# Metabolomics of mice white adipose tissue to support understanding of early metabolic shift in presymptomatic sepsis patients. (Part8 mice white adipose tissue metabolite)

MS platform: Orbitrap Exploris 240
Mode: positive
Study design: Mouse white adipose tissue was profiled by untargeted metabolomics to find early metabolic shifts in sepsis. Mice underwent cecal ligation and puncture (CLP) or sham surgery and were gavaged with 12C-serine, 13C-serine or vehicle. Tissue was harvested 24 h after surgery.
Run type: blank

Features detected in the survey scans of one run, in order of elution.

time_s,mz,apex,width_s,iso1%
529,281.247,1.9e5,45,-
531,310.201,3.2e5,3,-
531,380.301,3.0e5,3,-
531,239.070,2.9e5,3,-
531,503.822,1.2e5,10,-
531,131.070,1.1e5,8,-
531,181.122,1.0e5,12,-
532,351.100,2.4e5,3,-
532,115.039,1.6e5,3,-
532,328.215,1.6e5,3,-
532,277.237,1.4e5,3,-
532,318.300,1.2e5,3,-
532,193.122,8.7e4,11,-
533,223.097,4.4e5,3,-
533,332.292,2.8e5,7,-
533,177.091,2.3e5,3,-
533,513.322,8.5e4,4,-
533,173.078,1.5e5,23,-
533,297.242,1.3e5,13,-
533,123.117,1.3e5,13,-
533,227.164,1.2e5,23,-
533,288.922,1.0e5,11,-
534,309.119,2.9e5,3,-
534,115.039,1.7e5,27,-
534,699.265,1.0e5,4,-
534,199.126,8.2e4,3,-
535,445.276,1.6e5,4,-
535,226.141,1.1e5,12,-
535,190.077,9.4e4,3,-
535,72.044,8.2e4,4,-
535,281.173,3.8e5,3,-
535,381.298,3.4e5,12,27
535,378.249,3.1e5,3,-
535,217.143,2.9e5,12,-
535,143.070,2.7e5,4,-
535,186.120,2.3e5,3,-
535,374.326,1.6e5,3,-
535,217.068,1.1e5,11,-
536,411.094,4.2e5,3,-
536,149.045,4.1e5,3,-
536,203.128,3.7e5,5,-
536,181.071,2.9e5,3,-
536,281.051,2.5e5,3,-
536,224.063,2.3e5,3,-
536,225.061,2.0e5,3,-
536,111.044,2.0e5,9,-
536,420.154,1.8e5,3,-
536,250.178,1.3e5,11,-
536,378.813,1.1e5,13,-
536,366.865,1.1e5,11,-
536,195.174,8.7e4,5,-
536,244.191,8.0e4,3,-
537,163.061,2.6e5,3,-
537,97.065,1.1e5,10,-
537,444.807,1.1e5,11,-
537,221.117,1.0e5,10,-
537,472.780,9.7e4,5,-
537,97.101,8.8e4,9,-
537,255.158,7.7e4,9,-
537,256.227,1.3e5,3,-
538,330.210,1.9e5,7,-
538,102.091,1.4e5,14,-
538,427.267,9.6e4,8,-
538,587.366,9.2e4,3,-
538,225.185,8.7e4,7,-
538,282.279,8.6e4,6,-
539,181.049,4.5e5,4,-
539,317.115,3.8e5,4,-
539,359.290,3.3e5,6,-
539,310.201,1.7e5,3,-
539,100.112,1.4e5,23,-
539,99.044,1.1e5,8,-
539,136.062,9.8e4,11,-
539,517.779,6.9e4,3,-
539,332.331,2.7e5,3,-
539,207.174,1.8e5,12,-
539,683.294,1.7e5,11,-
539,361.327,1.2e5,11,-
539,175.097,7.9e4,6,-
540,129.055,3.6e5,5,-
540,654.258,1.1e5,11,-
540,237.185,9.9e4,9,-
541,277.237,2.9e5,4,-
541,236.072,1.0e5,9,-
541,258.279,9.7e4,4,-
541,146.081,9.4e4,11,-
541,413.266,9.2e4,9,-
541,137.096,7.5e4,5,-
541,359.243,3.1e5,4,-
541,394.280,1.3e5,3,-
541,415.211,1.1e5,5,-
542,293.209,2.2e5,5,-
542,372.892,8.7e4,12,-
543,659.482,2.4e5,18,85
543,84.081,1.3e5,13,-
543,253.143,1.2e5,5,-
543,476.307,9.6e4,13,-
543,107.085,9.5e4,12,-
543,200.128,7.9e4,12,-
543,385.136,3.5e5,176,-
